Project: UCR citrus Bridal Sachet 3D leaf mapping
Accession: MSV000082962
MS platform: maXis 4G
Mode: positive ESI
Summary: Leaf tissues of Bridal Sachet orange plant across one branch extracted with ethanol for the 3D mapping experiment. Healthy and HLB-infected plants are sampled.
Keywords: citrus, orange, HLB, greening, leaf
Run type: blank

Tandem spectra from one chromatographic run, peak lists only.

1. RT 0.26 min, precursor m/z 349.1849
m/z:183.1000, i:16 / m/z:211.0911, i:5 / m/z:227.1268, i:5 / m/z:278.9178, i:5 / m/z:305.1147, i:5 / m/z:311.2534, i:8 / m/z:315.1819, i:7 / m/z:317.2106, i:44 / m/z:318.2100, i:10 / m/z:323.1500, i:22 / m/z:329.2047, i:9 / m/z:331.2177, i:21 / m/z:337.1045, i:85 / m/z:338.1037, i:22 / m/z:338.8456, i:7 / m/z:345.2076, i:25 / m/z:347.2150, i:7 / m/z:349.1825, i:100

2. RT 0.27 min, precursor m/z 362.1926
m/z:90.9728, i:8 / m/z:158.9562, i:11 / m/z:162.9972, i:8 / m/z:164.1019, i:9 / m/z:171.0571, i:7 / m/z:178.0962, i:7 / m/z:244.9263, i:8 / m/z:245.0261, i:6 / m/z:306.1695, i:8 / m/z:351.7151, i:11 / m/z:359.6804, i:6 / m/z:359.8403, i:4 / m/z:360.1024, i:11 / m/z:362.1925, i:100

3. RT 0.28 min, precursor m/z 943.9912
m/z:80.9457, i:6 / m/z:157.0427, i:6 / m/z:175.9401, i:8 / m/z:218.9181, i:6 / m/z:243.1148, i:5 / m/z:620.3249, i:7 / m/z:689.2261, i:5 / m/z:727.2924, i:12 / m/z:733.7034, i:6 / m/z:754.7223, i:6 / m/z:769.7084, i:7 / m/z:777.7286, i:5 / m/z:788.6738, i:6 / m/z:830.6674, i:5 / m/z:837.2426, i:6 / m/z:843.1561, i:6 / m/z:858.6502, i:5 / m/z:943.9885, i:100

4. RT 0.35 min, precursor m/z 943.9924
m/z:167.0331, i:8 / m/z:177.0494, i:6 / m/z:213.1481, i:7 / m/z:363.0376, i:8 / m/z:470.8265, i:11 / m/z:470.9455, i:9 / m/z:497.8083, i:6 / m/z:498.6997, i:8 / m/z:508.9384, i:11 / m/z:586.7469, i:6 / m/z:662.7260, i:6 / m/z:684.7202, i:6 / m/z:720.6940, i:7 / m/z:751.8162, i:6 / m/z:752.2147, i:7 / m/z:783.1187, i:14 / m/z:923.5892, i:7 / m/z:943.9911, i:100

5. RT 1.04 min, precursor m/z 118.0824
m/z:118.0601, i:15 / m/z:118.0858, i:100 / m/z:118.1370, i:5

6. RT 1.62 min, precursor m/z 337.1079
m/z:80.9431, i:6 / m/z:154.9534, i:10 / m/z:229.9878, i:17 / m/z:260.9117, i:12 / m/z:263.0108, i:7 / m/z:335.2028, i:10 / m/z:337.1038, i:100

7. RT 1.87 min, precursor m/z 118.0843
m/z:105.5162, i:11 / m/z:110.5124, i:5 / m/z:118.0858, i:100

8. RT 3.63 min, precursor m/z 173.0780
m/z:131.9969, i:6 / m/z:149.9500, i:12 / m/z:154.1375, i:12 / m/z:173.0770, i:100

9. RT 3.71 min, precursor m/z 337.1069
m/z:130.9982, i:9 / m/z:186.0031, i:9 / m/z:195.0161, i:12 / m/z:205.0146, i:8 / m/z:223.0629, i:13 / m/z:295.9540, i:7 / m/z:313.9313, i:13 / m/z:319.0717, i:9 / m/z:335.1301, i:12 / m/z:337.1050, i:100

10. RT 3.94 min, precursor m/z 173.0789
m/z:84.9563, i:20 / m/z:135.0262, i:11 / m/z:149.9417, i:16 / m/z:167.9445, i:5 / m/z:173.0795, i:100

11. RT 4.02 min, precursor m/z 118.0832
m/z:106.5262, i:19 / m/z:118.0817, i:100

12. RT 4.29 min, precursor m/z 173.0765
m/z:84.9526, i:9 / m/z:107.9473, i:8 / m/z:122.0109, i:9 / m/z:132.9523, i:9 / m/z:151.9777, i:8 / m/z:162.0017, i:11 / m/z:170.0419, i:11 / m/z:173.0777, i:100

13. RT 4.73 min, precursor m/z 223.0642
m/z:148.9279, i:12 / m/z:161.9995, i:13 / m/z:167.0025, i:18 / m/z:168.0234, i:27 / m/z:177.1377, i:20 / m/z:189.0246, i:20 / m/z:191.0968, i:18 / m/z:201.0584, i:30 / m/z:206.0676, i:26 / m/z:208.0387, i:14 / m/z:209.0029, i:23 / m/z:223.0647, i:100

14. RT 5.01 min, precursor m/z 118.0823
m/z:100.0244, i:15 / m/z:118.0851, i:100

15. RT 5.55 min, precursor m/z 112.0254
m/z:76.9517, i:10 / m/z:84.0108, i:11 / m/z:93.0166, i:100 / m/z:94.0179, i:13 / m/z:98.0142, i:11 / m/z:99.0125, i:15 / m/z:103.0203, i:13 / m/z:106.0138, i:20 / m/z:106.0943, i:5 / m/z:112.0282, i:76

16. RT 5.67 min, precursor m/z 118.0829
m/z:100.0737, i:15 / m/z:106.0296, i:6 / m/z:118.0835, i:100

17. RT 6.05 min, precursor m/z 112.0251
m/z:75.0069, i:10 / m/z:83.0338, i:13 / m/z:90.0112, i:10 / m/z:93.0184, i:39 / m/z:94.0616, i:9 / m/z:99.0124, i:12 / m/z:107.0103, i:13 / m/z:112.0271, i:100

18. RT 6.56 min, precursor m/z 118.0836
m/z:94.9395, i:8 / m/z:102.9474, i:12 / m/z:118.0847, i:100

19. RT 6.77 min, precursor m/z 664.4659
m/z:121.0619, i:11 / m/z:133.0848, i:23 / m/z:167.1050, i:14 / m/z:176.0935, i:10 / m/z:189.1239, i:16 / m/z:233.1937, i:13 / m/z:261.0951, i:11 / m/z:327.1978, i:12 / m/z:468.8529, i:15 / m/z:471.3412, i:15 / m/z:504.7982, i:11 / m/z:573.9456, i:10 / m/z:575.0588, i:11 / m/z:576.8243, i:10 / m/z:631.2852, i:14 / m/z:647.4350, i:57 / m/z:648.4412, i:17 / m/z:664.4688, i:100

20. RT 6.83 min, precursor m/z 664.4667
m/z:147.0586, i:14 / m/z:153.0402, i:11 / m/z:209.1088, i:20 / m/z:234.1895, i:11 / m/z:278.0214, i:9 / m/z:286.8254, i:13 / m/z:311.2250, i:14 / m/z:321.2397, i:14 / m/z:353.2392, i:9 / m/z:464.9924, i:12 / m/z:502.9155, i:9 / m/z:541.1539, i:9 / m/z:554.5075, i:11 / m/z:637.9581, i:11 / m/z:647.0079, i:13 / m/z:647.4374, i:36 / m/z:648.4507, i:12 / m/z:664.4644, i:100

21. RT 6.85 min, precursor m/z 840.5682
m/z:87.0380, i:6 / m/z:89.0630, i:6 / m/z:133.0772, i:18 / m/z:136.1206, i:7 / m/z:177.1116, i:8 / m/z:281.1347, i:6 / m/z:289.1447, i:6 / m/z:350.8751, i:6 / m/z:529.3196, i:8 / m/z:586.4141, i:6 / m/z:663.8365, i:6 / m/z:673.4429, i:12 / m/z:682.8517, i:6 / m/z:717.4847, i:6 / m/z:768.9807, i:6 / m/z:823.5495, i:8 / m/z:824.5099, i:7 / m/z:840.5738, i:100

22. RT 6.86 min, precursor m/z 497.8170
m/z:89.0544, i:42 / m/z:133.0836, i:91 / m/z:166.0873, i:30 / m/z:177.1128, i:100 / m/z:188.1024, i:22 / m/z:221.1390, i:43 / m/z:232.1304, i:25 / m/z:276.1527, i:28 / m/z:305.1559, i:26 / m/z:326.2155, i:21 / m/z:337.2269, i:25 / m/z:437.2341, i:29 / m/z:478.3143, i:28 / m/z:481.2698, i:50 / m/z:486.8166, i:25 / m/z:487.3392, i:36 / m/z:490.3147, i:24 / m/z:497.8222, i:61

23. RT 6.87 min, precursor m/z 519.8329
m/z:89.0546, i:71 / m/z:117.0879, i:20 / m/z:133.0834, i:100 / m/z:177.1100, i:84 / m/z:188.1009, i:49 / m/z:210.1358, i:21 / m/z:221.1378, i:27 / m/z:243.1401, i:34 / m/z:261.2244, i:22 / m/z:265.1640, i:28 / m/z:276.1533, i:25 / m/z:315.2169, i:28 / m/z:327.2061, i:40 / m/z:345.7350, i:20 / m/z:348.7265, i:25 / m/z:349.1690, i:31 / m/z:465.5159, i:24 / m/z:511.8172, i:20

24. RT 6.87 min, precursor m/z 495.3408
m/z:87.0378, i:13 / m/z:89.0568, i:34 / m/z:102.0665, i:10 / m/z:133.0783, i:39 / m/z:166.0941, i:15 / m/z:177.1087, i:19 / m/z:188.1037, i:19 / m/z:189.1265, i:10 / m/z:232.1288, i:10 / m/z:233.1924, i:11 / m/z:283.1779, i:12 / m/z:312.8760, i:10 / m/z:351.2058, i:12 / m/z:370.2569, i:15 / m/z:437.2389, i:22 / m/z:486.8234, i:14 / m/z:489.3106, i:16 / m/z:493.3138, i:100

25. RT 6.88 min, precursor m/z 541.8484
m/z:87.0407, i:39 / m/z:89.0562, i:84 / m/z:133.0844, i:85 / m/z:155.1000, i:28 / m/z:177.1149, i:46 / m/z:188.1026, i:30 / m/z:210.1185, i:33 / m/z:221.1394, i:61 / m/z:232.1330, i:42 / m/z:243.1548, i:70 / m/z:254.1460, i:46 / m/z:276.1570, i:60 / m/z:326.2105, i:48 / m/z:507.4938, i:30 / m/z:525.2857, i:36 / m/z:530.8546, i:43 / m/z:533.3273, i:45 / m/z:541.8425, i:100

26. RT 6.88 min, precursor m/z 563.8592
m/z:89.0557, i:100 / m/z:124.0811, i:35 / m/z:131.0675, i:31 / m/z:133.0828, i:85 / m/z:166.0855, i:40 / m/z:177.1112, i:33 / m/z:199.1269, i:36 / m/z:210.1172, i:64 / m/z:221.1372, i:55 / m/z:230.1575, i:29 / m/z:266.1686, i:43 / m/z:276.1555, i:53 / m/z:415.2518, i:53 / m/z:437.2362, i:51 / m/z:525.2848, i:62 / m/z:540.2892, i:40 / m/z:555.3500, i:61 / m/z:563.8634, i:50

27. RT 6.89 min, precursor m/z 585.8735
m/z:89.0550, i:20 / m/z:117.0868, i:20 / m/z:127.0332, i:27 / m/z:133.0832, i:100 / m/z:177.1104, i:61 / m/z:188.1019, i:22 / m/z:193.1042, i:22 / m/z:208.1347, i:23 / m/z:232.1307, i:32 / m/z:265.1648, i:36 / m/z:317.7075, i:24 / m/z:353.2140, i:18 / m/z:525.2943, i:20 / m/z:574.8752, i:30 / m/z:577.8604, i:30 / m/z:582.3719, i:20 / m/z:583.4145, i:51 / m/z:585.8735, i:59

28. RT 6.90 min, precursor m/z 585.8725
m/z:89.0557, i:100 / m/z:131.0683, i:27 / m/z:133.0851, i:37 / m/z:177.1155, i:33 / m/z:210.1162, i:64 / m/z:221.1364, i:72 / m/z:243.1506, i:36 / m/z:254.1487, i:67 / m/z:370.7422, i:30 / m/z:481.2536, i:27 / m/z:525.2847, i:31 / m/z:574.8806, i:43 / m/z:577.8580, i:62 / m/z:583.3314, i:28 / m/z:583.3858, i:40 / m/z:583.4339, i:35 / m/z:583.8958, i:32 / m/z:585.8720, i:68

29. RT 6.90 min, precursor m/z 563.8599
m/z:89.0575, i:97 / m/z:133.0824, i:69 / m/z:166.0426, i:24 / m/z:177.1128, i:100 / m/z:178.1130, i:31 / m/z:188.1165, i:35 / m/z:221.1082, i:26 / m/z:232.1320, i:38 / m/z:258.9097, i:26 / m/z:276.1650, i:51 / m/z:288.9283, i:25 / m/z:348.2215, i:28 / m/z:353.2158, i:53 / m/z:353.2629, i:26 / m/z:393.2021, i:25 / m/z:506.0336, i:41 / m/z:555.3417, i:77 / m/z:555.8494, i:32

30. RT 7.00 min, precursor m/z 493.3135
m/z:113.1276, i:8 / m/z:144.0770, i:8 / m/z:155.0988, i:15 / m/z:171.0103, i:10 / m/z:177.1135, i:9 / m/z:214.9135, i:9 / m/z:266.9098, i:9 / m/z:375.1996, i:6 / m/z:395.9869, i:7 / m/z:410.8504, i:10 / m/z:418.9135, i:8 / m/z:425.9212, i:8 / m/z:443.1538, i:6 / m/z:471.0120, i:12 / m/z:483.2884, i:7 / m/z:486.8319, i:13 / m/z:488.0040, i:8 / m/z:493.3152, i:100

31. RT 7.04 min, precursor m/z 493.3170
m/z:82.9747, i:8 / m/z:248.9498, i:8 / m/z:253.9022, i:7 / m/z:256.8778, i:9 / m/z:268.8470, i:7 / m/z:277.2235, i:7 / m/z:328.8329, i:9 / m/z:335.1608, i:8 / m/z:358.8687, i:7 / m/z:372.1998, i:9 / m/z:396.9448, i:9 / m/z:403.8705, i:7 / m/z:426.9660, i:7 / m/z:430.8908, i:10 / m/z:446.8191, i:9 / m/z:449.8171, i:8 / m/z:491.2997, i:7 / m/z:493.3166, i:100

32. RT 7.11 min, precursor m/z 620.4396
m/z:89.0577, i:15 / m/z:133.0825, i:14 / m/z:175.1057, i:11 / m/z:177.1075, i:13 / m/z:188.0973, i:9 / m/z:227.1284, i:8 / m/z:233.1922, i:18 / m/z:277.2142, i:18 / m/z:321.2441, i:13 / m/z:334.9729, i:8 / m/z:448.9183, i:8 / m/z:491.2899, i:10 / m/z:543.9478, i:12 / m/z:585.0040, i:8 / m/z:603.4154, i:30 / m/z:604.4050, i:15 / m/z:618.9181, i:8 / m/z:620.4425, i:100

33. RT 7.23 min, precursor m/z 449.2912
m/z:275.0020, i:7 / m/z:296.9857, i:11 / m/z:386.9637, i:7 / m/z:397.0961, i:7 / m/z:410.1976, i:7 / m/z:429.3018, i:6 / m/z:447.2949, i:8 / m/z:449.2927, i:100

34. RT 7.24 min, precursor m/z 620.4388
m/z:89.0512, i:13 / m/z:165.0885, i:9 / m/z:171.0423, i:14 / m/z:175.0987, i:16 / m/z:201.1150, i:11 / m/z:233.1907, i:10 / m/z:277.2202, i:10 / m/z:347.2585, i:10 / m/z:350.8599, i:10 / m/z:386.8937, i:11 / m/z:395.0110, i:12 / m/z:453.2817, i:10 / m/z:483.1577, i:9 / m/z:514.8062, i:15 / m/z:557.0223, i:10 / m/z:596.8451, i:13 / m/z:603.4265, i:29 / m/z:620.4435, i:100

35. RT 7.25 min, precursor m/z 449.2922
m/z:200.8923, i:7 / m/z:227.0851, i:8 / m/z:240.9333, i:8 / m/z:260.8779, i:8 / m/z:264.9548, i:13 / m/z:277.2112, i:7 / m/z:284.9314, i:9 / m/z:315.2114, i:10 / m/z:335.1611, i:13 / m/z:364.1796, i:10 / m/z:392.8884, i:13 / m/z:398.8755, i:11 / m/z:413.8852, i:14 / m/z:437.9558, i:10 / m/z:442.8195, i:20 / m/z:447.1758, i:8 / m/z:447.2663, i:15 / m/z:449.2931, i:100

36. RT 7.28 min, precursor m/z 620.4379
m/z:121.0619, i:14 / m/z:131.0011, i:8 / m/z:133.0825, i:13 / m/z:165.1091, i:12 / m/z:233.1933, i:28 / m/z:243.9400, i:9 / m/z:252.8794, i:10 / m/z:259.2116, i:8 / m/z:278.2208, i:13 / m/z:291.1938, i:8 / m/z:305.2506, i:10 / m/z:391.2064, i:11 / m/z:392.9268, i:11 / m/z:471.2356, i:9 / m/z:598.9971, i:10 / m/z:603.4173, i:32 / m/z:604.4128, i:22 / m/z:620.4453, i:100

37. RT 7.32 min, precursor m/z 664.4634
m/z:133.0789, i:7 / m/z:147.0838, i:4 / m/z:177.1302, i:4 / m/z:208.0825, i:4 / m/z:221.1373, i:4 / m/z:233.1890, i:14 / m/z:265.1618, i:5 / m/z:277.2162, i:14 / m/z:289.0834, i:6 / m/z:337.0914, i:5 / m/z:337.1123, i:5 / m/z:400.8110, i:4 / m/z:456.0291, i:6 / m/z:592.0178, i:5 / m/z:608.8141, i:4 / m/z:647.4424, i:23 / m/z:648.4384, i:11 / m/z:664.4703, i:100

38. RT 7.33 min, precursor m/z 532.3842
m/z:89.0545, i:12 / m/z:133.0820, i:11 / m/z:134.0923, i:10 / m/z:150.0696, i:9 / m/z:227.0253, i:9 / m/z:234.1936, i:13 / m/z:245.1275, i:13 / m/z:277.2146, i:25 / m/z:302.9526, i:9 / m/z:341.9410, i:9 / m/z:345.0027, i:9 / m/z:403.2343, i:27 / m/z:442.8090, i:10 / m/z:465.2344, i:9 / m/z:515.3531, i:27 / m/z:515.7974, i:10 / m/z:516.3591, i:29 / m/z:532.3890, i:100

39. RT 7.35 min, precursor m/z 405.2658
m/z:247.9809, i:74 / m/z:250.9741, i:87 / m/z:258.9753, i:81 / m/z:266.7453, i:52 / m/z:278.1210, i:74 / m/z:298.8860, i:100 / m/z:338.8897, i:74 / m/z:362.9883, i:71 / m/z:372.8075, i:87 / m/z:402.7894, i:45 / m/z:403.2418, i:77

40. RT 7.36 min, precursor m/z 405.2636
m/z:128.9497, i:6 / m/z:132.9344, i:6 / m/z:169.0438, i:5 / m/z:246.8570, i:7 / m/z:281.8511, i:5 / m/z:308.9901, i:6 / m/z:319.9850, i:5 / m/z:334.8998, i:7 / m/z:336.0152, i:9 / m/z:336.8580, i:5 / m/z:339.2168, i:7 / m/z:342.8408, i:7 / m/z:349.9431, i:6 / m/z:382.0581, i:6 / m/z:389.2428, i:6 / m/z:400.9708, i:5 / m/z:403.2487, i:6 / m/z:405.2647, i:100

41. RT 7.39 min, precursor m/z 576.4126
m/z:89.0565, i:4 / m/z:90.0572, i:3 / m/z:95.0443, i:3 / m/z:133.0835, i:9 / m/z:177.1048, i:6 / m/z:233.1908, i:8 / m/z:243.1487, i:3 / m/z:261.2148, i:3 / m/z:277.2133, i:15 / m/z:341.1996, i:4 / m/z:362.0736, i:4 / m/z:370.7462, i:4 / m/z:447.2543, i:5 / m/z:532.7659, i:4 / m/z:559.3803, i:38 / m/z:559.4545, i:4 / m/z:560.3907, i:16 / m/z:576.4151, i:100

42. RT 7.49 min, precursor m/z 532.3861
m/z:89.0559, i:13 / m/z:121.0630, i:15 / m/z:131.0702, i:8 / m/z:133.0833, i:16 / m/z:147.0784, i:7 / m/z:163.0468, i:7 / m/z:165.0880, i:7 / m/z:177.1192, i:10 / m/z:221.1427, i:10 / m/z:233.1874, i:22 / m/z:234.2072, i:8 / m/z:277.2164, i:19 / m/z:321.2583, i:7 / m/z:403.2380, i:16 / m/z:515.3627, i:75 / m/z:516.3615, i:17 / m/z:530.3009, i:8 / m/z:532.3882, i:100

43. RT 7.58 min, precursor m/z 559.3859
m/z:89.0555, i:50 / m/z:121.0625, i:21 / m/z:131.0686, i:9 / m/z:133.0831, i:58 / m/z:147.0814, i:13 / m/z:163.1082, i:9 / m/z:165.0899, i:22 / m/z:166.0900, i:9 / m/z:177.1118, i:20 / m/z:191.1064, i:12 / m/z:209.1157, i:13 / m/z:221.1360, i:10 / m/z:233.1919, i:60 / m/z:277.2165, i:65 / m/z:321.2446, i:22 / m/z:447.2623, i:53 / m/z:515.3622, i:9 / m/z:559.3885, i:100

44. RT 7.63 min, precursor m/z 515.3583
m/z:89.0555, i:13 / m/z:121.0608, i:10 / m/z:133.0850, i:58 / m/z:177.1058, i:19 / m/z:193.1231, i:8 / m/z:209.1187, i:15 / m/z:221.1342, i:11 / m/z:233.1918, i:42 / m/z:237.1440, i:8 / m/z:243.1545, i:8 / m/z:259.2038, i:11 / m/z:277.2171, i:49 / m/z:315.1864, i:7 / m/z:321.2413, i:14 / m/z:403.2344, i:73 / m/z:404.2481, i:8 / m/z:405.2765, i:8 / m/z:515.3627, i:100

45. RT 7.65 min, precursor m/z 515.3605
m/z:87.0398, i:20 / m/z:89.0551, i:42 / m/z:121.0587, i:16 / m/z:133.0837, i:73 / m/z:134.0901, i:18 / m/z:150.0648, i:15 / m/z:165.0900, i:16 / m/z:177.1133, i:41 / m/z:209.1181, i:14 / m/z:221.1425, i:33 / m/z:222.1405, i:28 / m/z:233.1904, i:40 / m/z:277.2133, i:21 / m/z:278.2211, i:22 / m/z:321.2428, i:37 / m/z:359.1987, i:15 / m/z:403.2318, i:93 / m/z:515.3624, i:100

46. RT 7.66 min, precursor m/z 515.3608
m/z:89.0542, i:56 / m/z:121.0611, i:18 / m/z:133.0843, i:51 / m/z:165.0926, i:19 / m/z:177.1133, i:28 / m/z:193.1185, i:9 / m/z:233.1944, i:15 / m/z:234.1941, i:14 / m/z:255.1582, i:13 / m/z:277.2176, i:21 / m/z:295.6958, i:7 / m/z:321.2421, i:15 / m/z:360.1971, i:8 / m/z:403.2346, i:64 / m/z:404.2356, i:16 / m/z:405.2373, i:11 / m/z:453.2685, i:12 / m/z:515.3623, i:100

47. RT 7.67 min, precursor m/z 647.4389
m/z:89.0568, i:43 / m/z:90.0586, i:13 / m/z:121.0658, i:18 / m/z:122.0649, i:12 / m/z:131.0651, i:11 / m/z:133.0864, i:71 / m/z:177.1102, i:31 / m/z:211.1321, i:16 / m/z:221.1376, i:19 / m/z:233.1887, i:29 / m/z:255.1610, i:12 / m/z:265.1645, i:18 / m/z:277.2163, i:51 / m/z:279.1595, i:11 / m/z:321.2418, i:18 / m/z:353.2238, i:12 / m/z:535.3254, i:16 / m/z:647.4449, i:100

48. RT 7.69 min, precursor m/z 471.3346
m/z:87.0413, i:20 / m/z:89.0562, i:73 / m/z:121.0605, i:54 / m/z:133.0825, i:100 / m/z:149.0942, i:16 / m/z:161.0651, i:13 / m/z:177.1107, i:57 / m/z:209.1140, i:47 / m/z:221.1373, i:16 / m/z:233.1877, i:91 / m/z:234.1893, i:14 / m/z:277.2174, i:59 / m/z:321.2429, i:16 / m/z:348.7408, i:15 / m/z:359.2075, i:91 / m/z:360.2104, i:15 / m/z:457.3393, i:16 / m/z:471.3384, i:100

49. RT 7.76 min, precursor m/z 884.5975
m/z:89.0549, i:23 / m/z:133.0826, i:8 / m/z:149.0918, i:15 / m/z:157.1076, i:6 / m/z:159.1086, i:6 / m/z:177.1091, i:10 / m/z:233.1931, i:18 / m/z:259.2008, i:6 / m/z:277.2172, i:8 / m/z:283.1715, i:6 / m/z:560.9689, i:6 / m/z:564.7449, i:6 / m/z:567.2943, i:6 / m/z:593.8518, i:7 / m/z:637.3646, i:7 / m/z:688.3757, i:7 / m/z:867.7123, i:7 / m/z:884.5958, i:100

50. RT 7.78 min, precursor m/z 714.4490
m/z:133.0810, i:3 / m/z:135.0923, i:3 / m/z:171.0674, i:4 / m/z:215.0966, i:3 / m/z:216.0941, i:3 / m/z:271.1506, i:2 / m/z:272.1587, i:3 / m/z:277.2037, i:3 / m/z:347.1718, i:3 / m/z:375.1951, i:3 / m/z:435.2186, i:4 / m/z:463.2538, i:3 / m/z:479.2433, i:5 / m/z:641.3535, i:7 / m/z:710.5053, i:5 / m/z:711.5005, i:3 / m/z:712.5195, i:3 / m/z:714.4469, i:100

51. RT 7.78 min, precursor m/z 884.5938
m/z:121.0533, i:10 / m/z:133.0809, i:10 / m/z:135.1010, i:7 / m/z:141.0548, i:9 / m/z:149.0923, i:7 / m/z:233.1699, i:10 / m/z:233.1942, i:15 / m/z:277.2124, i:14 / m/z:278.2183, i:7 / m/z:283.1693, i:8 / m/z:331.1187, i:6 / m/z:348.2699, i:8 / m/z:396.8519, i:10 / m/z:500.3013, i:7 / m/z:608.5787, i:7 / m/z:611.2956, i:7 / m/z:867.5739, i:18 / m/z:884.5930, i:100

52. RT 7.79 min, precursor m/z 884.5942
m/z:89.0554, i:5 / m/z:121.0661, i:10 / m/z:133.0621, i:5 / m/z:133.0805, i:6 / m/z:147.0755, i:8 / m/z:233.1886, i:7 / m/z:234.1974, i:8 / m/z:271.0776, i:5 / m/z:305.2726, i:5 / m/z:380.8021, i:4 / m/z:399.8468, i:5 / m/z:419.0388, i:6 / m/z:691.7790, i:5 / m/z:738.0465, i:6 / m/z:817.4398, i:5 / m/z:867.5598, i:5 / m/z:882.4772, i:5 / m/z:884.5928, i:100

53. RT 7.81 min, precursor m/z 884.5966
m/z:89.0553, i:11 / m/z:131.0664, i:4 / m/z:133.0845, i:5 / m/z:147.0630, i:4 / m/z:149.0957, i:3 / m/z:151.0323, i:3 / m/z:221.1405, i:6 / m/z:233.1935, i:18 / m/z:277.2038, i:3 / m/z:335.2489, i:6 / m/z:365.2762, i:3 / m/z:507.1745, i:4 / m/z:515.8539, i:4 / m/z:677.8149, i:4 / m/z:811.9983, i:4 / m/z:820.0441, i:3 / m/z:867.5844, i:7 / m/z:884.5982, i:100

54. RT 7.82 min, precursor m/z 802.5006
m/z:89.0548, i:4 / m/z:171.0529, i:5 / m/z:173.0384, i:4 / m/z:213.1343, i:3 / m/z:271.1509, i:5 / m/z:287.1538, i:5 / m/z:298.9829, i:4 / m/z:422.7928, i:3 / m/z:444.4547, i:6 / m/z:465.2379, i:3 / m/z:507.2803, i:3 / m/z:658.9667, i:3 / m/z:729.3878, i:5 / m/z:798.4921, i:4 / m/z:798.5620, i:12 / m/z:799.5517, i:5 / m/z:800.4591, i:4 / m/z:802.4952, i:100

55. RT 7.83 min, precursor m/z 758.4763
m/z:88.0441, i:3 / m/z:172.0653, i:4 / m/z:199.0934, i:5 / m/z:232.0827, i:3 / m/z:233.1963, i:4 / m/z:279.2199, i:4 / m/z:303.1560, i:5 / m/z:375.2148, i:3 / m/z:391.2071, i:3 / m/z:419.2291, i:6 / m/z:479.2529, i:4 / m/z:623.5607, i:3 / m/z:685.3797, i:4 / m/z:737.4908, i:3 / m/z:754.5325, i:6 / m/z:754.8139, i:4 / m/z:755.5354, i:7 / m/z:758.4787, i:100

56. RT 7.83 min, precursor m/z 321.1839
m/z:89.0569, i:11 / m/z:130.0411, i:5 / m/z:154.0786, i:11 / m/z:160.0612, i:11 / m/z:183.0734, i:16 / m/z:205.0903, i:16 / m/z:207.0572, i:10 / m/z:255.9091, i:6 / m/z:259.1417, i:8 / m/z:321.1872, i:100

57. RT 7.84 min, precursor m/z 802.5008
m/z:215.0888, i:3 / m/z:216.1009, i:6 / m/z:233.1879, i:3 / m/z:259.1161, i:3 / m/z:260.2070, i:3 / m/z:263.1071, i:4 / m/z:271.1609, i:4 / m/z:285.9970, i:3 / m/z:331.1701, i:3 / m/z:333.9822, i:3 / m/z:341.2158, i:3 / m/z:667.3365, i:4 / m/z:669.4139, i:3 / m/z:743.4258, i:3 / m/z:751.0607, i:3 / m/z:798.5475, i:25 / m/z:799.5661, i:6 / m/z:802.5007, i:100

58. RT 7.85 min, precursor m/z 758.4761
m/z:89.0645, i:2 / m/z:121.0612, i:2 / m/z:177.1120, i:2 / m/z:181.1255, i:2 / m/z:199.1015, i:3 / m/z:202.0780, i:3 / m/z:243.1184, i:3 / m/z:271.1508, i:2 / m/z:273.1887, i:3 / m/z:278.2155, i:2 / m/z:331.1116, i:2 / m/z:347.1642, i:2 / m/z:391.1940, i:2 / m/z:507.2748, i:2 / m/z:735.0798, i:2 / m/z:754.5214, i:6 / m/z:755.5354, i:12 / m/z:758.4749, i:100

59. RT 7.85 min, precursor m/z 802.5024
m/z:176.0974, i:4 / m/z:184.1019, i:4 / m/z:212.1329, i:4 / m/z:233.1843, i:4 / m/z:276.1128, i:5 / m/z:279.1856, i:4 / m/z:287.1436, i:5 / m/z:433.2783, i:4 / m/z:463.2572, i:5 / m/z:479.2518, i:6 / m/z:567.3041, i:4 / m/z:663.7975, i:4 / m/z:702.7452, i:4 / m/z:729.4137, i:6 / m/z:798.5153, i:4 / m/z:798.5687, i:5 / m/z:799.5593, i:10 / m/z:802.4993, i:100

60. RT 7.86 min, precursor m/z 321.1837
m/z:80.9446, i:11 / m/z:156.9171, i:6 / m/z:173.0860, i:12 / m/z:194.9482, i:8 / m/z:205.0853, i:21 / m/z:239.0193, i:10 / m/z:246.1554, i:16 / m/z:268.9718, i:11 / m/z:272.9872, i:15 / m/z:274.0200, i:5 / m/z:277.0958, i:13 / m/z:279.1007, i:11 / m/z:299.0631, i:9 / m/z:299.6765, i:9 / m/z:303.1546, i:10 / m/z:307.2208, i:16 / m/z:319.1389, i:6 / m/z:321.1870, i:100
